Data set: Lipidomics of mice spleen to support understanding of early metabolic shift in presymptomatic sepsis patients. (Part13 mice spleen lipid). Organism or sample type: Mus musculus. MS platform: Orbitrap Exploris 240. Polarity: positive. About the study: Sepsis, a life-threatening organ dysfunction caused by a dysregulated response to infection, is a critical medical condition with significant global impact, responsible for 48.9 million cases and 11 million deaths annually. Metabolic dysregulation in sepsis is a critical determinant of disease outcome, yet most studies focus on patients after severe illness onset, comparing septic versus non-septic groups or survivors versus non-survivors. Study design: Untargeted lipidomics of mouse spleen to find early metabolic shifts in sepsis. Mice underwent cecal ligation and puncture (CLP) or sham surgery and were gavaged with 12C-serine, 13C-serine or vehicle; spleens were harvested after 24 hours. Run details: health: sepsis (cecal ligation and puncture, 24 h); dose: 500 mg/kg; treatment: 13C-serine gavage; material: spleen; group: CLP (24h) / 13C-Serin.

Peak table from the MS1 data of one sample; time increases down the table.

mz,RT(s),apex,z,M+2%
241.215,32,2.3e6,-,-
221.170,33,2.2e6,-,-
362.759,33,2.1e6,-,-
256.850,33,1.1e6,-,-
441.332,33,1.0e6,1,-
265.196,33,7.2e5,-,-
315.204,33,6.6e5,-,-
406.785,33,6.3e5,-,-
219.712,33,4.9e5,-,-
529.385,33,4.0e5,-,-
608.385,34,1.8e6,1,-
652.411,34,1.2e6,1,-
204.123,34,8.7e5,-,-
696.437,34,7.7e5,-,-
423.275,34,4.8e5,-,-
740.466,34,4.6e5,-,-
401.262,34,4.6e5,-,-
241.203,34,4.3e5,-,-
555.354,34,3.1e5,-,-
564.359,34,2.3e6,-,-
585.374,34,1.8e6,-,-
293.191,34,1.1e6,-,-
246.206,34,9.6e5,-,-
629.401,34,9.3e5,1,-
504.348,34,7.5e5,-,-
349.183,35,2.1e6,-,-
328.233,35,2.0e6,-,-
233.079,35,1.7e6,-,-
360.238,35,1.3e6,-,-
244.191,35,1.2e6,-,-
216.196,35,1.0e6,-,-
372.221,35,1.0e6,-,-
264.206,35,9.5e5,-,-
284.207,35,8.4e5,-,-
456.793,35,5.9e5,-,-
490.321,35,4.4e5,-,-
358.243,36,2.0e6,-,-
351.243,36,1.8e6,3,-
244.227,36,1.6e6,-,-
555.363,36,1.4e6,-,-
434.780,36,1.3e6,2,-
402.270,36,1.2e6,-,-
372.259,36,1.1e6,-,-
330.227,36,8.5e5,-,-
474.270,36,7.4e5,-,-
467.348,36,7.2e5,-,-
342.212,36,6.6e5,-,-
386.238,36,6.2e5,-,-
416.285,36,5.9e5,-,-
469.327,36,5.7e5,-,-
430.264,36,3.8e5,-,-
416.228,36,2.3e6,-,-
325.222,36,1.7e6,-,-
213.139,36,1.6e6,-,-
513.809,36,1.1e6,-,-
257.180,36,7.6e5,-,-
258.206,36,7.1e5,-,-
598.382,36,5.8e5,-,-
358.259,37,2.0e6,-,-
574.285,37,1.5e6,-,-
347.204,37,1.4e6,-,-
419.775,37,1.3e6,-,-
576.369,37,1.3e6,-,-
203.081,37,9.2e5,-,-
743.432,37,8.8e5,-,-
383.264,37,5.9e5,-,-
655.900,37,5.7e5,-,-
356.228,37,5.1e5,-,-
388.240,37,4.5e5,-,-
327.067,37,1.8e6,-,-
298.201,37,5.8e5,-,-
493.650,37,3.1e5,-,-
217.106,38,1.7e6,-,-
329.064,38,9.4e5,-,-
1165.746,38,7.1e5,-,-
300.145,38,4.1e5,-,-
314.233,38,3.7e5,-,-
203.118,38,3.5e5,-,-
309.227,39,1.5e6,-,-
667.950,39,1.4e6,1,-
236.024,39,1.2e6,-,-
334.730,39,5.9e5,-,-
570.825,39,4.0e5,2,-
415.065,39,4.0e5,-,-
375.210,39,7.2e5,-,-
251.185,39,7.0e5,-,-
282.996,39,6.8e5,-,-
298.217,39,5.8e5,-,-
235.090,39,5.1e5,-,-
474.249,39,3.3e5,-,-
405.225,39,3.1e5,-,-
384.296,40,1.7e6,1,-
357.215,40,1.7e6,2,-
445.636,40,1.6e6,3,-
442.337,40,1.5e6,1,-
367.098,40,6.6e5,-,-
300.181,40,5.1e5,-,-
219.102,40,4.4e5,-,-
207.159,40,4.4e5,-,-
247.144,40,4.2e5,-,-
288.180,40,4.0e5,-,-
581.380,40,3.9e5,-,-
467.147,40,3.9e5,-,-
316.238,40,3.8e5,-,-
276.056,40,3.7e5,-,-
645.937,40,3.2e5,-,-
331.209,40,2.7e5,-,-
433.253,40,2.6e5,-,-
482.405,40,2.1e5,-,-
724.966,41,1.6e6,2,-
483.647,41,1.2e6,3,-
399.070,41,9.3e5,-,-
698.390,41,5.9e5,-,-
314.196,41,4.9e5,-,-
712.412,41,4.4e5,-,-
215.083,41,3.3e5,-,-
425.311,41,3.1e5,-,-
500.379,41,2.7e5,-,-
438.416,41,2.2e5,-,-
282.905,41,2.1e5,-,-
401.068,41,4.8e5,-,-
439.101,42,1.5e6,1,53
228.196,42,9.1e5,-,-
219.712,42,8.2e5,2,-
372.238,42,5.7e5,-,-
997.605,42,4.3e5,-,-
268.999,43,2.1e6,-,-
627.385,43,1.5e6,-,-
308.028,43,1.2e6,-,-
310.026,43,5.6e5,-,-
279.093,43,3.9e5,-,-
498.804,43,2.0e6,-,-
206.077,43,5.7e5,-,-
587.312,44,2.2e6,-,-
477.380,44,1.3e6,-,-
486.266,44,1.2e6,-,-
297.106,44,1.1e6,-,-
476.265,44,7.0e5,-,-
463.364,44,6.1e5,-,-
473.265,45,2.1e6,-,-
851.398,45,1.7e6,-,-
547.280,45,1.5e6,-,-
325.026,45,1.5e6,-,-
441.208,45,1.2e6,-,-
910.492,45,9.5e5,-,-
500.302,45,7.6e5,-,-
277.107,45,7.0e5,-,-
469.163,45,6.1e5,-,-
431.206,45,5.5e5,-,-
680.291,45,1.8e6,-,-
483.249,45,1.6e6,-,-
297.133,45,1.6e6,-,-
514.297,45,1.5e6,1,71
735.358,45,1.4e6,-,-
585.338,45,1.3e6,-,-
279.123,45,1.1e6,-,-
540.362,45,7.8e5,-,-
227.449,45,7.5e5,-,-
664.323,46,1.3e6,-,-
472.290,46,1.2e6,-,-
289.191,46,1.0e6,-,-
453.187,46,8.3e5,-,-
447.257,46,7.3e5,-,-
208.072,47,1.4e6,-,-
458.289,47,9.8e5,-,-
996.600,47,9.0e5,-,-
367.105,47,7.0e5,-,-
443.207,47,6.5e5,-,-
438.197,47,1.8e6,-,-
530.311,47,1.3e6,-,-
499.304,47,1.2e6,-,-
385.201,47,8.0e5,-,-
540.029,47,6.7e5,1,-
219.712,47,6.3e5,2,-
602.332,47,5.3e5,-,-
316.212,47,5.1e5,-,-
295.101,47,5.0e5,-,-
345.161,48,4.4e5,-,-
405.524,48,3.9e5,-,-
357.023,48,3.6e5,-,-
471.185,49,5.0e5,-,-
300.145,49,3.6e5,-,-
429.227,49,3.3e5,-,-
540.697,49,3.3e5,3,-
418.251,49,2.5e5,-,-
910.563,49,2.1e5,-,-
560.269,49,1.9e5,-,-
317.130,49,7.8e5,1,-
355.070,49,5.3e5,-,-
362.188,49,4.4e5,-,-
209.154,49,3.1e5,-,-
376.204,49,2.9e5,-,-
804.491,49,2.3e5,-,-
289.293,50,3.1e5,-,-
755.468,50,3.0e5,-,-
472.307,50,9.6e5,-,-
399.217,50,5.0e5,-,-
335.133,50,3.4e5,1,-
449.327,50,2.2e5,-,-
868.516,50,2.1e5,1,-
381.120,50,2.0e5,-,-
253.180,51,2.6e5,-,-
203.143,51,2.0e5,-,-
288.290,52,1.4e6,-,-
533.286,52,8.8e5,1,-
307.032,52,5.3e5,-,-
477.223,52,4.7e5,-,-
452.322,52,4.2e5,1,36
505.254,52,3.2e5,-,-
309.030,52,3.2e5,-,-
836.594,52,2.6e5,1,-
329.154,52,1.9e5,-,-
567.364,52,1.2e6,1,-
414.228,52,6.8e5,-,-
460.197,52,6.2e5,1,-
339.153,52,5.0e5,1,-
371.198,52,4.9e5,1,-
792.568,52,4.4e5,1,13
304.300,52,3.6e5,1,-
283.126,52,2.9e5,-,-
442.258,52,2.5e5,-,-
263.200,52,2.4e5,-,-
433.781,52,2.4e5,2,-
422.224,52,2.0e5,-,-
427.314,52,2.0e5,2,-
297.082,53,1.3e6,-,-
748.542,53,8.9e5,1,11
331.217,53,6.9e5,1,-
225.043,53,6.8e5,-,-
866.556,53,5.5e5,2,-
337.075,53,5.3e5,1,19
224.062,53,5.1e5,-,-
225.060,53,4.2e5,-,-
530.348,53,3.2e5,1,-
298.082,53,2.5e5,-,-
579.043,53,2.0e5,-,-
399.045,53,2.0e5,-,-
300.061,53,1.9e5,-,-
640.393,54,1.2e6,2,-
704.516,54,1.2e6,1,10
478.236,54,7.9e5,1,30
450.204,54,7.4e5,1,41
516.332,54,7.3e5,1,-
492.251,54,2.7e5,1,-
542.324,54,2.7e5,-,-
251.128,54,2.6e5,-,-
428.280,54,2.5e5,1,-
430.259,54,2.5e5,-,-
353.049,54,2.3e5,-,-
552.353,54,2.0e5,-,-
660.489,54,1.4e6,1,8
578.040,54,7.4e5,3,-
265.079,54,3.9e5,-,-
434.032,54,2.6e5,-,-
616.463,55,1.5e6,1,7
381.254,55,2.1e5,1,-
572.437,56,1.8e6,1,7
350.173,56,7.1e5,1,30
440.337,56,2.3e5,-,-
528.411,56,1.8e6,1,5
310.235,56,5.1e5,1,-
384.192,56,3.6e5,1,-
536.371,56,2.6e5,2,-
478.348,56,2.3e5,2,-
894.636,56,2.0e5,1,-
514.358,57,3.2e5,2,-
329.172,57,2.0e5,-,-
484.384,58,1.7e6,1,6
850.609,58,3.5e5,1,11
456.335,58,2.3e5,2,-
440.358,58,1.7e6,1,-
302.305,58,1.1e6,1,-
806.584,58,5.7e5,1,14
492.345,58,5.1e5,2,-
434.322,58,2.9e5,2,-
412.309,58,2.3e5,2,-
966.657,58,2.1e5,1,-
762.557,59,9.7e5,1,11
470.332,59,6.8e5,2,-
503.114,59,6.5e5,1,13
244.227,59,4.2e5,-,-
922.630,59,4.0e5,1,18
457.252,59,2.0e5,-,-
718.531,60,1.3e6,1,10
878.604,60,7.1e5,1,18
448.319,60,6.3e5,2,-
372.311,60,6.1e5,1,-
425.775,60,4.3e5,2,-
379.305,60,3.2e5,1,-
565.036,60,2.3e5,1,74
280.264,60,1.9e5,-,-
834.578,60,1.6e6,1,14
442.295,60,1.1e6,1,-
396.332,60,1.1e6,1,-
369.206,60,5.0e5,1,-
305.168,60,3.1e5,-,-
468.308,60,3.1e5,1,-
426.306,60,2.9e5,-,-
494.324,61,1.9e6,1,6
674.505,61,1.7e6,1,9
633.351,61,4.8e5,1,40
285.161,61,3.4e5,-,-
229.099,61,2.8e5,-,-
299.222,61,2.7e5,-,-
344.280,61,2.2e5,-,-
850.542,62,1.1e6,1,18
376.306,62,2.2e5,-,-
353.230,62,1.9e5,-,-
630.479,62,2.0e6,1,7
355.203,62,1.1e6,1,-
416.337,62,6.6e5,1,-
521.657,62,6.0e5,3,-
277.216,62,5.2e5,-,-
428.292,62,4.9e5,-,-
430.404,62,4.8e5,-,-
596.335,62,2.8e5,1,-
432.368,62,2.4e5,-,-
586.453,63,2.2e6,1,9
355.284,63,1.0e6,1,-
781.982,63,7.7e5,2,-
418.353,63,6.0e5,-,-
566.322,63,5.7e5,-,-
628.292,63,2.6e5,-,-
446.384,63,2.5e5,-,-
515.261,63,2.2e5,-,-
485.356,63,2.1e5,-,-
398.326,64,2.9e5,-,-
432.420,64,2.6e5,-,-
820.599,64,2.5e5,-,-
355.070,64,2.2e6,1,18
202.078,64,2.0e6,1,-
301.058,64,1.8e6,1,-
248.059,64,8.4e5,-,-
282.050,64,7.9e5,-,-
207.032,64,6.8e5,-,-
226.042,64,4.6e5,-,-
448.185,64,4.5e5,1,-
341.109,64,4.5e5,-,-
227.040,64,3.6e5,-,-
604.293,64,2.6e5,-,-
338.230,64,2.6e5,-,-
393.106,64,2.3e5,-,-
250.038,64,2.3e5,-,-
228.268,64,2.1e5,-,-
375.096,64,2.0e5,-,-
225.061,65,2.3e6,-,-
570.356,65,2.1e6,1,7
443.236,65,1.5e6,1,-
227.022,65,1.1e6,-,-
572.335,65,1.0e6,1,-
283.047,65,6.4e5,-,-
406.138,65,5.1e5,-,-
542.322,65,4.1e5,-,-
203.086,65,4.0e5,-,-
283.031,65,3.7e5,-,-
273.112,65,3.7e5,-,-
420.154,65,3.6e5,1,-
322.078,65,3.3e5,-,-
229.001,65,3.0e5,-,-
549.045,65,2.3e5,-,-
478.177,65,2.1e5,-,-
403.248,66,7.3e5,1,-
233.190,66,6.2e5,-,-
448.307,66,4.6e5,1,-
524.275,66,2.8e5,-,-
441.204,66,2.8e5,-,-
547.269,66,2.8e5,-,-
548.274,66,2.2e5,-,-
306.181,66,2.1e5,-,-
454.374,66,2.1e6,1,-
620.358,66,1.2e6,1,-
476.337,66,1.1e6,1,-
564.296,66,1.1e6,1,-
335.279,66,8.6e5,1,-
776.573,66,4.6e5,1,-
352.306,66,4.4e5,-,-
592.328,66,4.0e5,-,-
425.230,66,3.2e5,-,-
504.827,66,2.9e5,-,-
504.576,66,2.9e5,2,-
1008.145,66,2.2e5,2,-
408.368,66,2.2e5,-,-
316.321,67,6.5e5,1,-
353.187,67,6.3e5,1,-
303.232,67,5.4e5,1,-
442.353,67,5.3e5,1,-
424.342,68,1.9e6,1,-
478.293,68,9.3e5,1,-
528.309,68,5.9e5,1,-
732.547,68,5.7e5,1,-
291.253,68,5.3e5,1,-
672.434,68,4.8e5,3,-
384.347,68,3.0e5,1,-
335.133,68,2.5e5,-,-
410.348,68,1.4e6,1,-
688.521,68,6.4e5,1,-
393.321,68,3.8e5,-,-
340.321,68,2.1e5,-,-
644.495,69,7.1e5,1,8
349.295,69,9.8e5,1,-
